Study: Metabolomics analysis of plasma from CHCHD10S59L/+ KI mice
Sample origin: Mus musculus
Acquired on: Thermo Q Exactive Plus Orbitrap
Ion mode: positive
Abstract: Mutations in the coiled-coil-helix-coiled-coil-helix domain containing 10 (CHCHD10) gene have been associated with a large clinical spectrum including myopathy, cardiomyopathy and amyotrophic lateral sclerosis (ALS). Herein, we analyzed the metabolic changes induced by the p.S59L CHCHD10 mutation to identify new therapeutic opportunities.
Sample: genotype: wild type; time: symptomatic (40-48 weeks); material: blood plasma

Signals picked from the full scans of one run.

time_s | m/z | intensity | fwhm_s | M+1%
813 | 488.823 | 3.4e5 | 1 | -
813 | 111.056 | 3.3e5 | 9 | -
813 | 291.013 | 3.2e5 | 1 | -
813 | 143.082 | 3.2e5 | 2 | -
813 | 196.145 | 3.0e5 | 1 | -
813 | 301.889 | 3.0e5 | 1 | -
813 | 199.988 | 3.0e5 | 2 | -
813 | 186.981 | 3.0e5 | 1 | -
813 | 160.133 | 2.8e5 | 1 | -
813 | 113.071 | 2.7e5 | 2 | -
813 | 489.807 | 2.6e5 | 1 | -
813 | 182.962 | 2.6e5 | 1 | -
813 | 129.066 | 2.5e5 | 2 | -
814 | 102.092 | 3.5e5 | 12 | -
814 | 520.341 | 1.4e6 | 1 | 32
814 | 524.373 | 5.4e5 | 2 | -
814 | 296.259 | 3.5e5 | 2 | -
814 | 70.066 | 5.9e5 | 7 | -
815 | 158.093 | 7.5e5 | 5 | 7
815 | 112.076 | 4.7e5 | 5 | -
815 | 176.117 | 5.6e5 | 5 | 7
815 | 130.098 | 4.3e5 | 5 | -
815 | 60.045 | 5.0e5 | 34 | -
815 | 314.137 | 2.7e5 | 4 | -
816 | 303.885 | 1.1e6 | 1 | -
816 | 520.341 | 1.1e6 | 3 | -
816 | 296.259 | 3.9e5 | 2 | 28
816 | 158.962 | 3.4e5 | 1 | -
816 | 325.250 | 2.5e5 | 4 | -
816 | 523.131 | 3.2e5 | 4 | 17
817 | 104.108 | 2.0e6 | 1 | -
817 | 162.113 | 1.3e6 | 1 | -
817 | 303.885 | 8.5e5 | 1 | -
817 | 494.813 | 3.4e5 | 1 | -
818 | 288.156 | 2.0e6 | 5 | -
818 | 353.011 | 4.3e5 | 7 | -
819 | 384.179 | 4.0e5 | 3 | 22
819 | 289.160 | 2.9e5 | 3 | -
820 | 235.093 | 6.7e5 | 6 | -
820 | 697.031 | 3.0e5 | 5 | 38
820 | 371.001 | 2.5e5 | 7 | -
820 | 428.169 | 2.5e5 | 4 | 26
820 | 520.341 | 1.3e6 | 2 | 29
820 | 524.373 | 1.0e6 | 1 | 32
820 | 522.357 | 7.0e5 | 2 | 27
820 | 296.259 | 3.1e5 | 1 | -
820 | 544.341 | 2.8e5 | 2 | -
822 | 520.341 | 2.9e5 | 1 | -
824 | 102.092 | 3.1e5 | 5 | -
824 | 162.113 | 6.8e5 | 3 | -
824 | 303.885 | 3.6e5 | 1 | -
824 | 186.957 | 2.8e5 | 3 | -
828 | 358.127 | 4.2e5 | 4 | -
828 | 520.341 | 7.7e5 | 1 | 27
828 | 524.373 | 7.6e5 | 1 | 28
828 | 522.357 | 4.5e5 | 2 | 33
830 | 102.092 | 3.4e5 | 16 | -
831 | 104.108 | 7.0e5 | 3 | -
831 | 162.113 | 5.4e5 | 2 | -
831 | 303.885 | 3.2e5 | 1 | -
832 | 70.066 | 3.3e5 | 11 | -
832 | 138.103 | 3.1e5 | 5 | -
832 | 120.102 | 3.0e5 | 35 | -
834 | 356.148 | 4.0e5 | 6 | 16
834 | 496.341 | 1.2e6 | 1 | 23
834 | 520.341 | 3.9e5 | 2 | -
834 | 524.373 | 3.6e5 | 1 | -
836 | 496.341 | 6.6e5 | 1 | -
841 | 147.113 | 9.2e5 | 14 | -
841 | 496.341 | 9.5e5 | 1 | 24
841 | 524.373 | 3.7e5 | 1 | 33
841 | 520.341 | 2.9e5 | 1 | 27
842 | 102.092 | 3.2e5 | 2 | -
845 | 496.341 | 6.1e5 | 1 | 25
847 | 60.045 | 5.0e5 | 2 | -
848 | 496.341 | 3.3e5 | 3 | -
850 | 149.024 | 2.8e5 | 3 | -
851 | 60.045 | 4.5e5 | 13 | -
852 | 104.071 | 2.7e5 | 5 | -
852 | 496.341 | 7.3e5 | 1 | 24
852 | 524.373 | 2.6e5 | 2 | -
853 | 520.341 | 2.7e5 | 1 | -
854 | 102.092 | 3.4e5 | 29 | 7
855 | 496.341 | 3.7e5 | 2 | -
855 | 70.066 | 5.4e5 | 41 | 5
856 | 332.040 | 7.1e5 | 6 | 12
856 | 133.098 | 9.2e5 | 6 | 5
856 | 274.140 | 3.7e5 | 5 | 13
856 | 496.341 | 4.1e5 | 2 | -
856 | 115.087 | 2.8e5 | 5 | -
860 | 133.098 | 3.7e5 | 2 | -
861 | 520.341 | 2.5e5 | 2 | -
861 | 496.341 | 6.8e5 | 1 | 27
861 | 524.373 | 2.6e5 | 2 | -
862 | 162.113 | 3.7e5 | 1 | -
863 | 125.987 | 3.4e5 | 32 | -
867 | 104.071 | 2.6e5 | 37 | -
869 | 496.341 | 3.4e5 | 1 | -
871 | 496.341 | 5.2e5 | 1 | -
871 | 240.100 | 6.5e5 | 5 | 8
874 | 102.092 | 3.5e5 | 11 | -
876 | 203.140 | 2.5e5 | 6 | -
876 | 129.103 | 4.6e5 | 5 | 10
876 | 295.151 | 3.2e5 | 6 | -
876 | 175.119 | 2.7e5 | 7 | -
878 | 156.077 | 5.4e5 | 6 | 8
878 | 496.341 | 3.3e5 | 1 | 23
879 | 256.095 | 6.1e5 | 6 | 13
880 | 203.151 | 1.3e6 | 5 | 9
880 | 133.098 | 2.7e5 | 17 | -
881 | 558.796 | 3.7e5 | 8 | 27
884 | 496.341 | 3.2e5 | 1 | 26
884 | 149.024 | 3.1e5 | 12 | -
884 | 102.092 | 3.4e5 | 20 | -
885 | 74.061 | 5.5e5 | 63 | -
886 | 120.102 | 3.0e5 | 31 | -
886 | 61.041 | 6.4e5 | 294 | -
887 | 496.341 | 3.2e5 | 2 | 28
889 | 149.024 | 3.0e5 | 9 | -
892 | 496.341 | 3.3e5 | 1 | -
894 | 496.341 | 3.4e5 | 1 | -
895 | 104.108 | 6.7e5 | 4 | 8
895 | 162.113 | 3.9e5 | 3 | 9
895 | 303.885 | 2.9e5 | 1 | -
898 | 496.341 | 5.4e5 | 1 | -
898 | 309.166 | 6.3e5 | 11 | 15
900 | 191.139 | 4.7e5 | 6 | -
901 | 496.341 | 7.3e5 | 1 | 27
901 | 524.372 | 2.5e5 | 1 | -
901 | 151.097 | 2.6e5 | 5 | -
902 | 124.087 | 1.2e6 | 16 | -
903 | 496.341 | 5.7e5 | 2 | -
904 | 72.082 | 6.3e5 | 348 | -
904 | 60.045 | 5.3e5 | 50 | -
905 | 149.024 | 3.2e5 | 33 | -
905 | 496.341 | 3.8e5 | 1 | -
905 | 104.071 | 2.6e5 | 18 | -
906 | 125.987 | 3.4e5 | 23 | -
906 | 496.341 | 6.4e5 | 1 | 28
906 | 524.373 | 3.3e5 | 1 | -
910 | 125.987 | 3.5e5 | 36 | -
910 | 184.170 | 3.3e5 | 6 | 15
910 | 60.045 | 3.2e5 | 2 | -
911 | 496.341 | 4.8e5 | 1 | 22
920 | 104.071 | 2.7e5 | 36 | -
921 | 496.341 | 2.9e5 | 1 | 23
921 | 60.045 | 5.5e5 | 27 | -
923 | 161.129 | 1.4e6 | 6 | 8
923 | 124.087 | 4.0e5 | 6 | -
924 | 188.075 | 3.1e5 | 6 | -
924 | 70.066 | 3.4e5 | 45 | -
928 | 496.341 | 3.0e5 | 2 | 33
929 | 124.087 | 3.7e5 | 3 | -
931 | 74.061 | 5.0e5 | 22 | -
931 | 102.056 | 7.3e5 | 35 | -
932 | 149.024 | 3.0e5 | 15 | -
933 | 124.087 | 3.4e5 | 3 | -
934 | 70.066 | 3.4e5 | 31 | -
934 | 178.091 | 3.0e5 | 31 | 18
935 | 496.341 | 3.3e5 | 1 | -
935 | 124.087 | 3.4e5 | 7 | -
936 | 496.341 | 2.6e5 | 1 | -
938 | 276.005 | 2.8e5 | 43 | -
940 | 496.341 | 4.3e5 | 1 | -
941 | 120.102 | 3.3e5 | 70 | -
943 | 124.087 | 3.4e5 | 3 | 9
943 | 171.096 | 3.6e5 | 10 | -
944 | 125.987 | 2.9e5 | 2 | -
945 | 124.087 | 3.4e5 | 2 | -
946 | 496.341 | 2.8e5 | 1 | -
947 | 124.087 | 3.1e5 | 47 | -
948 | 74.061 | 5.2e5 | 30 | -
949 | 151.097 | 2.9e5 | 79 | -
949 | 125.987 | 3.4e5 | 102 | -
952 | 496.341 | 4.0e5 | 1 | -
953 | 60.045 | 5.2e5 | 43 | -
956 | 227.114 | 2.4e5 | 4 | -
957 | 496.341 | 2.8e5 | 1 | -
960 | 303.885 | 2.6e5 | 1 | -
961 | 188.176 | 3.5e5 | 5 | 11
962 | 102.092 | 3.4e5 | 65 | -
964 | 70.066 | 3.3e5 | 21 | -
964 | 120.102 | 3.2e5 | 3 | -
964 | 149.024 | 3.2e5 | 22 | -
966 | 104.108 | 8.8e5 | 1 | 8
966 | 162.113 | 3.6e5 | 1 | -
967 | 303.885 | 5.7e5 | 1 | -
967 | 186.957 | 2.5e5 | 1 | -
967 | 120.102 | 3.2e5 | 13 | -
969 | 102.092 | 3.1e5 | 2 | -
972 | 149.024 | 3.1e5 | 10 | -
972 | 102.092 | 3.3e5 | 7 | -
979 | 383.736 | 2.8e5 | 4 | 13
979 | 376.728 | 3.6e5 | 4 | 38
980 | 74.061 | 5.0e5 | 8 | -
981 | 70.066 | 3.2e5 | 4 | -
984 | 105.111 | 2.5e5 | 5 | -
985 | 102.092 | 4.0e5 | 41 | -
985 | 149.024 | 3.4e5 | 45 | 14
985 | 120.102 | 3.2e5 | 47 | -
